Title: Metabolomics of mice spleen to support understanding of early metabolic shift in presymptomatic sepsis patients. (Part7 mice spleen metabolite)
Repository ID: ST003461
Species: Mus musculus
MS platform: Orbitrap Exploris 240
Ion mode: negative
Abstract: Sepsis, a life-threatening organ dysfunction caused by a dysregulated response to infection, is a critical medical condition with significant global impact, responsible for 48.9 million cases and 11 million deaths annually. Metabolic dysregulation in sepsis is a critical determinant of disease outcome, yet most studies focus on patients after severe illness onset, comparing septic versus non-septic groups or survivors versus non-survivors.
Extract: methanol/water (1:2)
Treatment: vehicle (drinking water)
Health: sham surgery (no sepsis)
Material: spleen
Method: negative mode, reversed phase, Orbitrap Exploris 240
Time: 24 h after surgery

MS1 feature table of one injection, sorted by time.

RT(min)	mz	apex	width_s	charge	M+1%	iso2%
4.75	389.035	5.5e4	2	-	-	-
4.77	603.338	2.7e5	2	-	-	-
4.77	379.006	8.5e4	5	-	-	-
4.77	444.045	6.1e4	3	-	-	-
4.77	354.004	6.0e4	3	-	-	-
4.78	127.870	2.5e5	3	-	-	-
4.78	197.902	1.8e5	20	-	-	-
4.78	100.934	1.5e5	14	-	-	-
4.78	511.793	8.1e4	14	-	-	-
4.78	346.056	8.0e4	3	-	-	-
4.78	485.237	8.0e4	3	-	-	-
4.78	123.902	7.6e4	19	-	-	-
4.78	199.899	6.5e4	14	-	-	-
4.79	231.099	4.1e5	3	-	-	-
4.79	238.858	9.7e4	19	-	-	-
4.80	301.131	2.7e5	3	1	31	-
4.80	251.053	1.8e5	3	-	-	-
4.80	375.918	1.4e5	3	1	15	73
4.80	339.941	1.4e5	3	-	-	-
4.80	274.141	1.3e5	3	-	-	-
4.80	349.970	9.4e4	3	-	-	-
4.80	318.167	8.5e4	3	-	-	-
4.81	346.162	9.7e4	3	-	-	-
4.81	623.328	6.6e4	3	-	-	-
4.81	338.859	6.2e4	21	-	-	-
4.81	436.969	5.5e4	3	-	-	-
4.82	831.423	2.0e5	2	-	-	-
4.82	288.120	8.3e4	3	-	-	-
4.82	345.178	6.0e4	3	-	-	-
4.82	317.099	5.8e4	3	-	-	-
4.82	240.855	5.6e4	10	-	-	-
4.83	886.465	2.7e5	3	2	93	-
4.83	229.874	2.1e5	20	-	-	-
4.83	244.130	1.3e5	3	-	-	-
4.83	221.842	1.1e5	14	-	-	-
4.83	136.863	9.8e4	16	-	-	-
4.83	211.918	9.1e4	17	-	-	-
4.83	231.871	7.7e4	20	-	-	-
4.83	402.236	6.8e4	3	-	-	-
4.83	286.189	6.6e4	3	-	-	-
